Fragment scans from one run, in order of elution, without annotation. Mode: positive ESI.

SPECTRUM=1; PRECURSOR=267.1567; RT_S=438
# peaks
221.2070 ... 100
167.0820 ... 67
228.1038 ... 63
249.1508 ... 63
164.0739 ... 45
111.1118 ... 42
END

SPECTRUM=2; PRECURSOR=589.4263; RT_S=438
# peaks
589.4245 ... 100
411.3645 ... 65
587.2874 ... 62
395.2000 ... 43
277.1699 ... 21
481.1880 ... 21
227.1320 ... 19
465.2091 ... 19
337.0852 ... 18
429.3573 ... 18
277.1027 ... 18
587.3387 ... 17
251.2387 ... 17
200.0923 ... 16
233.0577 ... 16
422.2014 ... 16
389.2479 ... 15
211.0559 ... 15
313.2832 ... 14
411.3226 ... 14
414.3405 ... 14
125.0972 ... 14
584.5564 ... 14
575.4407 ... 14
250.1407 ... 13
381.3079 ... 13
571.4284 ... 13
229.1549 ... 12
END

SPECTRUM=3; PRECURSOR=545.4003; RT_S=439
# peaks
545.3940 ... 100
337.1048 ... 52
337.0439 ... 26
338.1048 ... 14
155.0726 ... 12
249.0063 ... 12
202.0600 ... 10
149.0539 ... 10
261.1785 ... 9
543.3889 ... 9
200.9916 ... 9
245.1493 ... 8
121.0934 ... 8
117.0822 ... 8
379.1766 ... 8
349.1409 ... 8
187.1565 ... 7
514.3238 ... 7
201.1555 ... 6
383.2319 ... 6
528.4202 ... 6
319.2298 ... 6
377.8774 ... 6
509.3792 ... 6
470.0863 ... 6
510.3208 ... 6
193.0169 ... 5
281.2210 ... 5
END

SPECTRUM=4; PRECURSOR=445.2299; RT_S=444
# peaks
445.2314 ... 100
443.3104 ... 56
233.0759 ... 34
427.3543 ... 25
148.0781 ... 23
175.1006 ... 20
272.1946 ... 20
389.1487 ... 20
125.0619 ... 19
234.1988 ... 18
97.0662 ... 17
409.2635 ... 16
123.0886 ... 16
197.1325 ... 16
247.2420 ... 16
132.0924 ... 15
443.2037 ... 14
315.1019 ... 14
407.3116 ... 13
251.0991 ... 13
175.1225 ... 13
287.0908 ... 13
430.3680 ... 13
187.1102 ... 12
409.3401 ... 12
411.3457 ... 12
233.1909 ... 11
343.1396 ... 11
END

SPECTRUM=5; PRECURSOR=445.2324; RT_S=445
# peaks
445.2334 ... 100
443.3237 ... 96
233.0715 ... 73
315.0976 ... 36
390.1768 ... 36
381.3435 ... 28
333.0910 ... 26
389.1822 ... 23
164.0725 ... 22
236.1574 ... 22
173.1351 ... 19
371.1540 ... 19
169.0149 ... 17
429.2832 ... 17
231.0336 ... 17
379.3405 ... 17
426.3792 ... 17
143.0713 ... 17
164.1494 ... 17
179.0736 ... 16
315.2757 ... 16
149.1317 ... 15
269.1990 ... 15
113.0657 ... 14
194.1307 ... 14
314.2261 ... 14
443.2193 ... 14
225.1479 ... 14
END

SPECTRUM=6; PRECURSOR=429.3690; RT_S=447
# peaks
111.1213 ... 100
427.3248 ... 87
411.3556 ... 76
299.1515 ... 75
411.3149 ... 72
161.1000 ... 58
191.1341 ... 58
225.0677 ... 58
385.3551 ... 57
215.1574 ... 56
395.3443 ... 56
411.3862 ... 56
351.3045 ... 55
413.3242 ... 53
198.1796 ... 52
241.0225 ... 52
229.1589 ... 51
217.1657 ... 50
385.3323 ... 49
187.1581 ... 48
409.3091 ... 47
197.1412 ... 46
220.9725 ... 46
227.1479 ... 46
270.1829 ... 46
282.2487 ... 46
301.2938 ... 46
231.1347 ... 45
END

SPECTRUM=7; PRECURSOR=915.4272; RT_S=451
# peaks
601.3094 ... 100
575.2770 ... 39
602.3100 ... 34
309.2795 ... 19
576.3062 ... 18
383.1890 ... 12
213.0162 ... 11
327.2565 ... 10
575.1809 ... 9
459.3005 ... 9
219.1759 ... 9
545.2466 ... 8
312.1830 ... 8
546.2203 ... 8
445.1083 ... 8
648.4259 ... 8
545.2012 ... 7
453.9613 ... 7
91.0597 ... 7
199.1172 ... 7
215.0420 ... 7
87.0449 ... 7
310.2772 ... 7
527.2003 ... 7
603.2229 ... 7
493.3525 ... 7
479.1883 ... 7
511.3040 ... 7
END

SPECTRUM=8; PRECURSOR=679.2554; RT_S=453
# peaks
365.1376 ... 100
337.1089 ... 40
366.1346 ... 22
338.1116 ... 8
367.1346 ... 4
339.1106 ... 3
END

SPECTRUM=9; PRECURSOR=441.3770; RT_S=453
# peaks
423.3556 ... 100
95.0859 ... 95
235.1662 ... 91
177.1582 ... 80
271.2398 ... 69
424.3661 ... 68
405.3306 ... 46
233.0861 ... 42
97.0992 ... 41
135.0948 ... 41
151.0741 ... 41
341.2868 ... 41
287.2113 ... 41
181.1329 ... 39
336.2688 ... 39
193.1523 ... 37
189.1593 ... 36
243.2015 ... 35
321.2664 ... 35
95.0698 ... 34
161.0893 ... 34
389.3569 ... 34
425.3543 ... 33
173.1353 ... 32
349.1929 ... 32
381.2404 ... 31
105.0772 ... 31
109.1002 ... 30
END

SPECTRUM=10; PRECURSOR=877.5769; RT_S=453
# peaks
589.3003 ... 100
873.5231 ... 96
305.2449 ... 89
348.1841 ... 84
311.2166 ... 83
590.2186 ... 81
595.2741 ... 81
414.4010 ... 76
875.5186 ... 71
460.2131 ... 70
164.0808 ... 69
651.2075 ... 69
167.0755 ... 65
435.2440 ... 65
193.1318 ... 63
261.1637 ... 63
354.2706 ... 63
493.3112 ... 61
639.2560 ... 60
875.5670 ... 60
254.9253 ... 59
337.1023 ... 57
97.9030 ... 56
251.1772 ... 56
255.1624 ... 56
634.3914 ... 56
251.2028 ... 55
733.4102 ... 55
END

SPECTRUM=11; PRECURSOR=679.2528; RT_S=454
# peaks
365.1348 ... 100
337.1044 ... 60
366.1383 ... 28
338.1083 ... 9
366.1006 ... 5
367.1526 ... 4
508.3635 ... 4
END

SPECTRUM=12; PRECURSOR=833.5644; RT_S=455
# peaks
833.5578 ... 100
807.9977 ... 12
365.1262 ... 10
830.6392 ... 8
491.3151 ... 8
621.3170 ... 8
349.2629 ... 7
347.2649 ... 7
175.0410 ... 7
211.1750 ... 7
810.7172 ... 7
413.3069 ... 6
831.5561 ... 6
517.2465 ... 6
654.5258 ... 6
261.2246 ... 6
315.1303 ... 6
319.2414 ... 6
521.2405 ... 6
149.0519 ... 6
831.4221 ... 5
139.1011 ... 5
366.1543 ... 5
495.2896 ... 5
345.2328 ... 5
309.2867 ... 5
652.5474 ... 5
277.1797 ... 5
END

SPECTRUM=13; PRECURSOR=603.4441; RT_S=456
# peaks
601.3080 ... 100
603.4455 ... 69
186.1186 ... 23
601.3843 ... 19
261.1127 ... 16
175.1340 ... 15
601.1804 ... 14
315.1031 ... 12
117.0929 ... 12
262.9559 ... 12
291.1089 ... 12
389.2434 ... 12
213.0302 ... 12
181.1626 ... 11
563.3851 ... 11
365.1359 ... 11
366.1334 ... 11
528.2318 ... 10
258.9929 ... 10
545.2565 ... 10
123.1208 ... 9
448.3200 ... 9
191.1283 ... 9
191.8829 ... 9
409.2088 ... 9
472.1888 ... 9
193.0679 ... 9
313.1595 ... 8
END

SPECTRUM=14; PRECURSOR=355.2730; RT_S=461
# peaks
331.3062 ... 100
261.2301 ... 30
263.2344 ... 29
299.2757 ... 29
111.1139 ... 26
167.1647 ... 25
234.2244 ... 24
114.0742 ... 23
207.1802 ... 22
313.2899 ... 21
147.0822 ... 20
314.2856 ... 20
331.4066 ... 20
338.3135 ... 19
93.0607 ... 19
97.0977 ... 19
225.1931 ... 19
333.2856 ... 19
203.1858 ... 18
337.3040 ... 17
331.2613 ... 17
309.3383 ... 17
353.2909 ... 15
168.1487 ... 14
239.1540 ... 13
307.3083 ... 13
103.0592 ... 13
157.1246 ... 11
END

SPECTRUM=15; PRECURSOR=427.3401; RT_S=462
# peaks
427.3395 ... 100
425.3482 ... 4
111.0698 ... 4
338.2583 ... 3
205.1226 ... 3
289.2245 ... 3
225.1581 ... 3
231.1977 ... 3
408.3603 ... 3
170.0937 ... 3
409.3577 ... 3
269.2150 ... 3
411.3599 ... 3
137.1275 ... 2
221.1861 ... 2
325.2268 ... 2
263.2097 ... 2
407.3335 ... 2
412.3081 ... 2
191.1915 ... 2
327.2444 ... 2
293.1703 ... 2
249.0516 ... 2
425.7766 ... 1
159.1113 ... 1
423.1045 ... 1
383.1665 ... 1
400.7986 ... 1
END

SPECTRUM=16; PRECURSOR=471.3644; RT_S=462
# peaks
95.0857 ... 100
426.3385 ... 90
454.3884 ... 87
261.1040 ... 84
426.3790 ... 82
220.1282 ... 79
469.3459 ... 77
117.0693 ... 74
269.2290 ... 64
285.1935 ... 64
353.1951 ... 64
423.3074 ... 64
196.9968 ... 62
265.2405 ... 62
247.1685 ... 60
450.3557 ... 60
453.3181 ... 60
138.1076 ... 56
427.3597 ... 56
175.1437 ... 52
320.2313 ... 52
452.3688 ... 52
263.1526 ... 48
455.3887 ... 48
451.3163 ... 47
313.2296 ... 45
265.1560 ... 43
424.3751 ... 43
END

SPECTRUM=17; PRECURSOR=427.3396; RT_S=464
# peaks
427.3445 ... 100
407.3333 ... 56
215.1451 ... 51
411.3615 ... 51
383.3680 ... 50
191.1845 ... 40
390.3483 ... 40
187.1514 ... 40
425.3047 ... 39
393.3460 ... 38
175.1139 ... 36
191.1229 ... 36
407.3588 ... 36
111.1229 ... 35
425.3410 ... 35
164.0786 ... 34
240.2187 ... 32
394.2366 ... 32
410.4063 ... 32
393.3135 ... 31
219.2007 ... 30
343.3251 ... 30
152.0625 ... 29
201.1530 ... 29
95.0493 ... 29
261.1907 ... 28
135.1176 ... 27
381.3264 ... 27
END

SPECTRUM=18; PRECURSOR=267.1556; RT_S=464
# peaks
267.1539 ... 100
265.2561 ... 28
95.0854 ... 14
149.1281 ... 13
163.1378 ... 12
127.0731 ... 12
109.0998 ... 10
212.0811 ... 9
248.2515 ... 9
121.0965 ... 9
165.1672 ... 8
247.2451 ... 7
249.2556 ... 6
265.2266 ... 5
229.0780 ... 3
123.0780 ... 2
END

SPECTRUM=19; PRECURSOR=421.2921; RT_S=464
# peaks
180.9922 ... 100
237.0560 ... 89
391.2685 ... 67
231.1315 ... 65
180.9696 ... 64
419.2962 ... 64
311.1316 ... 60
255.0526 ... 57
199.1759 ... 50
247.2499 ... 48
419.3487 ... 48
153.0598 ... 45
296.1575 ... 45
161.1288 ... 44
109.1011 ... 38
111.1018 ... 38
405.3372 ... 37
293.1040 ... 36
253.1442 ... 36
95.0848 ... 35
403.3940 ... 35
213.1269 ... 34
360.3427 ... 32
325.3019 ... 31
349.1719 ... 31
367.2004 ... 24
401.3559 ... 22
246.8332 ... 21
END

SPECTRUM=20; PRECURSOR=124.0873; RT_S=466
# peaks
124.0842 ... 100
113.9633 ... 15
97.2768 ... 11
END

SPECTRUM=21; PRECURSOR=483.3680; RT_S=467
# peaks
483.3665 ... 100
227.0985 ... 14
481.3522 ... 13
97.0989 ... 12
189.0962 ... 10
125.0902 ... 9
481.3181 ... 7
95.0875 ... 6
481.2396 ... 6
143.1024 ... 6
239.2292 ... 6
135.0833 ... 6
171.1081 ... 5
287.2008 ... 5
123.0502 ... 5
189.1182 ... 5
81.0682 ... 4
83.0433 ... 4
107.0812 ... 4
119.0775 ... 4
227.1361 ... 4
466.2615 ... 4
111.0764 ... 4
291.2034 ... 4
240.2403 ... 3
271.2130 ... 3
480.5132 ... 3
153.0934 ... 3
END

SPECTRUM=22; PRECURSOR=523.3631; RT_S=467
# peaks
521.3438 ... 100
244.1309 ... 34
211.0896 ... 30
253.1674 ... 28
189.1715 ... 24
521.2634 ... 24
210.0861 ... 23
506.3665 ... 22
209.0699 ... 21
484.2769 ... 21
289.2075 ... 21
505.3394 ... 21
429.3095 ... 21
319.2535 ... 20
506.4374 ... 19
243.1162 ... 19
299.2180 ... 19
479.3424 ... 18
187.1503 ... 17
465.3580 ... 17
349.1813 ... 17
211.1348 ... 16
387.2361 ... 16
297.2798 ... 15
504.8851 ... 15
353.2506 ... 14
507.4024 ... 14
385.4535 ... 13
END

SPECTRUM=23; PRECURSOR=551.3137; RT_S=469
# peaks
551.3182 ... 100
549.3785 ... 19
477.2456 ... 9
549.0493 ... 7
549.2783 ... 7
388.3059 ... 6
451.2827 ... 6
495.2326 ... 6
549.3171 ... 6
234.0869 ... 5
421.1398 ... 5
159.1145 ... 5
152.0644 ... 5
113.0519 ... 5
495.1710 ... 5
496.2500 ... 5
536.4173 ... 5
548.3942 ... 5
269.1144 ... 5
377.1954 ... 5
327.1924 ... 4
252.1747 ... 4
209.1876 ... 4
403.1002 ... 4
349.2121 ... 3
319.1978 ... 3
421.1679 ... 3
298.2718 ... 3
END

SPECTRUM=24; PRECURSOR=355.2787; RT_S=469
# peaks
217.1083 ... 100
279.2707 ... 86
132.0483 ... 80
199.1786 ... 68
281.2419 ... 67
123.1211 ... 64
185.0388 ... 57
125.1201 ... 55
269.2380 ... 53
331.2898 ... 53
147.0772 ... 52
227.2024 ... 49
320.3006 ... 49
238.2136 ... 48
241.2144 ... 45
312.2469 ... 41
234.2261 ... 39
313.3130 ... 38
255.2228 ... 37
319.2475 ... 36
167.0970 ... 35
335.3297 ... 33
350.3144 ... 33
197.1888 ... 32
349.3430 ... 32
223.1722 ... 28
181.1564 ... 22
222.8631 ... 19
END

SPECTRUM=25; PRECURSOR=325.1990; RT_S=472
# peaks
325.1969 ... 100
181.1168 ... 4
197.1380 ... 4
284.2781 ... 4
207.1032 ... 3
281.2079 ... 3
183.1748 ... 3
182.1569 ... 3
323.2885 ... 3
279.2351 ... 2
251.0685 ... 1
283.2433 ... 1
END

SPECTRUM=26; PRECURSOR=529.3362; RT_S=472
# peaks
455.2612 ... 100
381.1991 ... 93
251.0519 ... 86
325.1314 ... 85
269.0607 ... 77
510.4149 ... 67
227.1269 ... 56
399.1948 ... 50
283.1583 ... 48
485.3329 ... 46
245.1329 ... 45
251.1259 ... 43
97.0983 ... 37
252.0576 ... 36
485.3731 ... 33
327.0916 ... 32
191.0656 ... 30
339.2807 ... 30
508.0973 ... 30
225.0764 ... 28
326.1344 ... 28
269.0355 ... 28
452.0283 ... 28
325.0605 ... 26
251.0135 ... 25
195.0652 ... 25
486.3733 ... 25
509.3681 ... 24
END

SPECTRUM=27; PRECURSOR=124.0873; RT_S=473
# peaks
124.0880 ... 100
END

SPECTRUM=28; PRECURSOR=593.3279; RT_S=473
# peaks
593.3224 ... 100
537.2682 ... 15
591.3041 ... 5
263.2458 ... 4
391.2377 ... 4
97.1037 ... 4
181.0467 ... 4
419.1773 ... 4
189.1122 ... 4
538.2625 ... 4
335.1503 ... 4
81.0326 ... 4
147.1199 ... 4
392.9049 ... 4
481.1769 ... 4
396.2848 ... 3
281.2244 ... 3
337.1165 ... 3
498.2609 ... 3
97.0685 ... 3
153.1229 ... 3
262.9319 ... 3
311.1818 ... 3
591.3444 ... 3
169.1286 ... 3
261.1826 ... 3
465.3401 ... 3
520.2612 ... 3
END

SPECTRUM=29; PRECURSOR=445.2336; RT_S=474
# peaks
445.2315 ... 100
443.3244 ... 82
125.1394 ... 29
316.0421 ... 28
271.1099 ... 28
95.0938 ... 27
106.0520 ... 27
409.3742 ... 25
389.1804 ... 23
179.0715 ... 21
93.0660 ... 21
159.1130 ... 21
137.1284 ... 19
173.0956 ... 19
343.1749 ... 18
241.0252 ... 18
343.1333 ... 17
301.1650 ... 17
127.1237 ... 16
389.1364 ... 16
219.1210 ... 15
443.3923 ... 13
287.2642 ... 13
399.3374 ... 12
443.2150 ... 11
427.3387 ... 11
353.0167 ... 7
410.3869 ... 5
END

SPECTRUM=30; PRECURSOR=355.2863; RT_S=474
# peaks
313.3003 ... 100
321.2496 ... 81
251.1949 ... 76
111.0601 ... 75
333.2911 ... 69
331.3124 ... 68
99.0616 ... 67
255.2377 ... 65
336.3390 ... 65
353.3073 ... 57
317.3292 ... 56
139.1064 ... 51
353.2708 ... 50
199.1714 ... 49
261.0743 ... 38
331.4017 ... 36
265.2355 ... 32
330.9707 ... 29
335.3080 ... 25
END

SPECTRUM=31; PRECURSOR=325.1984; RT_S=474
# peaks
325.1978 ... 100
265.0682 ... 4
271.1534 ... 4
248.2420 ... 3
323.1763 ... 3
125.1398 ... 3
323.2217 ... 3
269.1026 ... 3
287.2805 ... 1
247.2362 ... 1
215.1713 ... 1
END

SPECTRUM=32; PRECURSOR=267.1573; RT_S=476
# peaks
267.1592 ... 100
185.0758 ... 5
END

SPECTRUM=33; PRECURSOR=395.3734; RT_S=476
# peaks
393.3006 ... 100
393.3367 ... 90
145.1072 ... 73
354.2845 ... 63
151.1551 ... 62
81.0751 ... 58
185.1382 ... 55
377.3141 ... 52
270.2061 ... 52
393.2733 ... 50
105.0594 ... 48
207.2247 ... 48
159.1178 ... 44
113.0624 ... 43
107.0872 ... 40
377.2798 ... 40
283.2605 ... 40
377.2332 ... 37
378.3243 ... 37
200.1415 ... 36
338.1176 ... 35
255.2112 ... 31
259.1104 ... 31
178.0705 ... 30
198.9214 ... 23
173.1252 ... 21
379.2751 ... 18
351.2827 ... 14
END

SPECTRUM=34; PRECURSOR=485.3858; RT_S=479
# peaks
485.3849 ... 100
483.3175 ... 17
191.1561 ... 12
119.0909 ... 11
277.2513 ... 11
171.0033 ... 10
193.1328 ... 9
450.2681 ... 9
140.0677 ... 9
291.1725 ... 9
172.0275 ... 8
391.3091 ... 8
445.2338 ... 8
483.3781 ... 8
231.1426 ... 7
331.1918 ... 7
293.1035 ... 6
447.3256 ... 6
463.6604 ... 3
427.3050 ... 2
END

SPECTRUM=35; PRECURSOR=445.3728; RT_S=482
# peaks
445.3691 ... 100
443.3265 ... 49
425.2727 ... 27
203.1397 ... 27
187.1493 ... 22
111.0439 ... 21
186.1435 ... 21
411.3552 ... 21
135.1171 ... 20
97.1043 ... 19
298.2643 ... 17
209.1332 ... 16
211.1570 ... 16
219.1791 ... 16
425.3162 ... 16
111.1133 ... 15
191.1079 ... 15
389.1837 ... 15
125.1369 ... 14
213.1880 ... 14
173.0674 ... 14
411.3307 ... 14
175.0762 ... 13
381.3531 ... 13
283.2491 ... 12
171.0927 ... 12
241.2002 ... 12
315.0648 ... 12
END

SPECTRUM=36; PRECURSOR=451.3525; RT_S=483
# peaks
451.3474 ... 100
449.3229 ... 27
201.1628 ... 25
189.1570 ... 24
391.3391 ... 23
247.1766 ... 15
105.0279 ... 14
414.3604 ... 14
83.0711 ... 13
187.1529 ... 13
421.3452 ... 12
95.0887 ... 12
350.2148 ... 11
449.2644 ... 11
225.9548 ... 11
265.1173 ... 10
215.1160 ... 10
243.2121 ... 10
205.2013 ... 10
287.1967 ... 10
99.0447 ... 10
204.1806 ... 10
315.2346 ... 10
193.1257 ... 9
201.1413 ... 9
149.1306 ... 9
435.3203 ... 9
241.2070 ... 9
END

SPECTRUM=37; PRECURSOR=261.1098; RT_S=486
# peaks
261.1132 ... 100
97.0969 ... 7
162.8149 ... 2
END

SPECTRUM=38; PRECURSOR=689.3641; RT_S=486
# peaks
689.3706 ... 100
479.2613 ... 36
480.2661 ... 34
117.0907 ... 30
497.2598 ... 27
321.1304 ... 24
687.4970 ... 18
215.0177 ... 17
395.1938 ... 17
289.0932 ... 15
423.2050 ... 13
133.0879 ... 12
367.1589 ... 12
390.2518 ... 12
169.0084 ... 11
197.0157 ... 11
159.1398 ... 10
424.1994 ... 10
613.3373 ... 10
157.0968 ... 10
389.2719 ... 9
375.2661 ... 9
349.1223 ... 9
233.0874 ... 9
299.1304 ... 9
322.1186 ... 9
633.2339 ... 9
227.1320 ... 9
END

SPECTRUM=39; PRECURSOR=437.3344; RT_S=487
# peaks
163.0781 ... 100
159.1128 ... 89
153.0738 ... 80
233.1003 ... 80
99.0730 ... 72
399.3203 ... 72
177.1020 ... 69
321.2549 ... 63
143.0733 ... 59
203.1913 ... 59
215.1452 ... 57
259.2506 ... 57
419.3929 ... 57
287.2301 ... 54
420.3781 ... 53
309.2480 ... 51
191.1738 ... 48
420.3111 ... 48
421.3694 ... 48
161.0577 ... 47
422.3678 ... 46
199.0784 ... 45
435.3747 ... 45
189.0318 ... 43
301.2507 ... 43
335.2562 ... 42
411.2833 ... 41
420.3359 ... 41
END

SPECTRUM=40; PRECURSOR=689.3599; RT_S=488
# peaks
689.3591 ... 100
117.0907 ... 42
447.2900 ... 26
621.4175 ... 25
349.2567 ... 23
174.1320 ... 19
479.2689 ... 18
389.2695 ... 17
679.4430 ... 17
233.1749 ... 15
175.1121 ... 15
377.3161 ... 14
197.0040 ... 13
480.2619 ... 13
169.0102 ... 12
273.1625 ... 12
99.0747 ... 12
177.1149 ... 12
115.0732 ... 12
687.4466 ... 12
524.2944 ... 11
292.1950 ... 11
371.0756 ... 11
685.4510 ... 11
157.1193 ... 11
253.0600 ... 11
465.2858 ... 11
388.2012 ... 11
END

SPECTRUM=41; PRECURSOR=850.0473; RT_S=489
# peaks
808.0149 ... 100
850.0554 ... 49
807.8041 ... 21
847.5609 ... 17
401.3334 ... 17
442.9687 ... 16
809.0253 ... 16
813.5545 ... 16
675.9479 ... 15
360.9052 ... 15
236.9608 ... 14
258.9687 ... 14
847.6037 ... 14
294.2379 ... 14
340.9254 ... 13
287.1529 ... 13
345.2317 ... 13
274.9786 ... 12
636.9690 ... 12
564.8947 ... 12
228.8657 ... 12
258.1441 ... 12
432.9324 ... 12
228.9130 ... 12
319.2229 ... 12
483.3452 ... 11
675.9842 ... 11
794.5291 ... 11
END

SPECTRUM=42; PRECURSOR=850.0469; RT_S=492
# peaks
808.0011 ... 100
809.0036 ... 32
850.0375 ... 29
675.9926 ... 26
651.5827 ... 22
223.1419 ... 16
257.9390 ... 15
791.4459 ... 13
727.4651 ... 12
353.1807 ... 12
461.3423 ... 12
565.1743 ... 12
694.0269 ... 12
175.0965 ... 12
147.0423 ... 12
299.9283 ... 12
377.2034 ... 12
563.9320 ... 12
543.3636 ... 11
648.5662 ... 11
277.1727 ... 11
265.1985 ... 11
337.1038 ... 11
627.9855 ... 10
675.9330 ... 10
802.5280 ... 10
429.9549 ... 10
327.9867 ... 10
END

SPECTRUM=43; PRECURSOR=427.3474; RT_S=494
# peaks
125.0604 ... 100
143.0689 ... 79
267.2693 ... 46
95.0815 ... 44
425.3513 ... 44
409.3344 ... 43
97.0644 ... 42
425.3149 ... 39
425.3837 ... 35
135.1147 ... 28
191.1056 ... 28
175.1472 ... 26
115.0719 ... 25
149.1432 ... 25
143.0155 ... 24
267.2901 ... 24
181.1649 ... 24
126.0656 ... 23
197.1334 ... 23
111.1211 ... 22
247.2321 ... 22
268.2723 ... 22
175.1093 ... 21
147.1150 ... 20
225.1661 ... 19
217.1496 ... 19
231.2061 ... 19
233.1902 ... 19
END

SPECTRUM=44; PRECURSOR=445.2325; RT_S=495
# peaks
443.2781 ... 100
443.3412 ... 60
258.9005 ... 26
161.1492 ... 24
284.2437 ... 24
329.2538 ... 23
408.3787 ... 22
181.1904 ... 21
285.2639 ... 21
171.1161 ... 20
407.4365 ... 20
241.2368 ... 20
381.3547 ... 20
181.0739 ... 19
399.3234 ... 18
207.2215 ... 18
425.4221 ... 18
287.1996 ... 17
257.1797 ... 17
115.1125 ... 16
401.3485 ... 15
285.1852 ... 15
427.3736 ... 15
223.1814 ... 15
425.3637 ... 13
205.1791 ... 13
407.3567 ... 13
213.1222 ... 13
END

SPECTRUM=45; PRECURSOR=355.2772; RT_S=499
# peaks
332.9163 ... 100
319.2682 ... 81
333.3101 ... 74
189.0068 ... 72
336.3013 ... 57
240.0730 ... 51
124.1186 ... 38
326.2732 ... 34
235.1935 ... 25
END

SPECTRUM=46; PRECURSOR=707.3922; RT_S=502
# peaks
707.3862 ... 100
233.1761 ... 79
365.1351 ... 68
175.1354 ... 59
115.0764 ... 47
309.2227 ... 36
425.3191 ... 27
117.0900 ... 26
425.2835 ... 25
159.1408 ... 20
579.9689 ... 20
157.1182 ... 19
347.2147 ... 19
705.3882 ... 19
251.1905 ... 18
215.1691 ... 17
87.0359 ... 17
118.0883 ... 17
97.0656 ... 15
108.0680 ... 15
180.1364 ... 15
307.2319 ... 15
349.2312 ... 15
170.9830 ... 15
366.1375 ... 15
663.4495 ... 15
157.1362 ... 15
137.1120 ... 14
END

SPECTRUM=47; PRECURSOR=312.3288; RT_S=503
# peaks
312.3282 ... 100
292.1707 ... 8
141.9991 ... 6
201.1593 ... 6
183.1358 ... 6
293.2783 ... 5
214.2280 ... 5
215.2144 ... 4
309.9378 ... 2
END

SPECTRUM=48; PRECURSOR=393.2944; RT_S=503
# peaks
393.2945 ... 100
149.0251 ... 29
167.0330 ... 9
113.1348 ... 4
391.2969 ... 3
123.1128 ... 3
241.1591 ... 3
159.1169 ... 2
280.1638 ... 2
149.9784 ... 2
253.1902 ... 2
261.1385 ... 2
285.0476 ... 2
109.0989 ... 2
235.2362 ... 2
244.8555 ... 2
335.1635 ... 2
85.9269 ... 2
352.1920 ... 2
287.2808 ... 1
374.3511 ... 1
389.3037 ... 1
280.1409 ... 1
333.2859 ... 1
163.1514 ... 1
295.2557 ... 1
122.0964 ... 1
375.1809 ... 1
END

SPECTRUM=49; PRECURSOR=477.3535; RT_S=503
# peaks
477.3585 ... 100
163.1156 ... 17
97.0644 ... 15
337.0834 ... 14
460.2639 ... 14
475.3666 ... 13
327.2762 ... 12
225.0435 ... 10
209.2168 ... 10
430.3056 ... 9
456.3947 ... 9
249.0880 ... 9
459.2703 ... 9
268.1912 ... 7
263.2393 ... 7
474.3546 ... 5
END

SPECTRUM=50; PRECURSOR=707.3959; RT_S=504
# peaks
707.3965 ... 100
651.3189 ... 11
337.0988 ... 8
365.1356 ... 6
505.2772 ... 5
577.2617 ... 4
533.2666 ... 3
115.0814 ... 3
234.1724 ... 3
493.2175 ... 3
705.4781 ... 3
321.2318 ... 2
175.1290 ... 2
297.0247 ... 2
506.2603 ... 2
315.0371 ... 2
595.2518 ... 2
691.3884 ... 2
521.1800 ... 2
465.1189 ... 2
393.2935 ... 2
477.2113 ... 2
595.0084 ... 2
175.1024 ... 2
249.1861 ... 2
630.9946 ... 2
233.1816 ... 2
133.0879 ... 2
END

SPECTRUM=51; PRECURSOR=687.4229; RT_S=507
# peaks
297.0251 ... 100
315.0275 ... 65
613.3451 ... 41
225.0448 ... 41
427.1540 ... 35
483.2282 ... 35
298.0203 ... 28
267.0179 ... 27
537.2774 ... 23
207.0302 ... 21
269.0289 ... 21
323.0785 ... 21
295.0048 ... 18
221.0103 ... 18
369.0768 ... 17
224.0291 ... 17
323.0520 ... 13
177.0158 ... 13
484.2216 ... 13
179.0299 ... 13
314.9529 ... 13
403.1791 ... 12
204.9925 ... 12
411.3393 ... 12
425.0858 ... 11
161.0022 ... 11
269.1546 ... 11
163.0515 ... 11
END

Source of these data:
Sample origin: Homo sapiens
Instrument: maXis
Material: skin swab
Treatment: decomposition of donor body outdoors
Extract: 80% methanol
Method: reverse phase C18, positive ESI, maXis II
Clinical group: deceased
Title: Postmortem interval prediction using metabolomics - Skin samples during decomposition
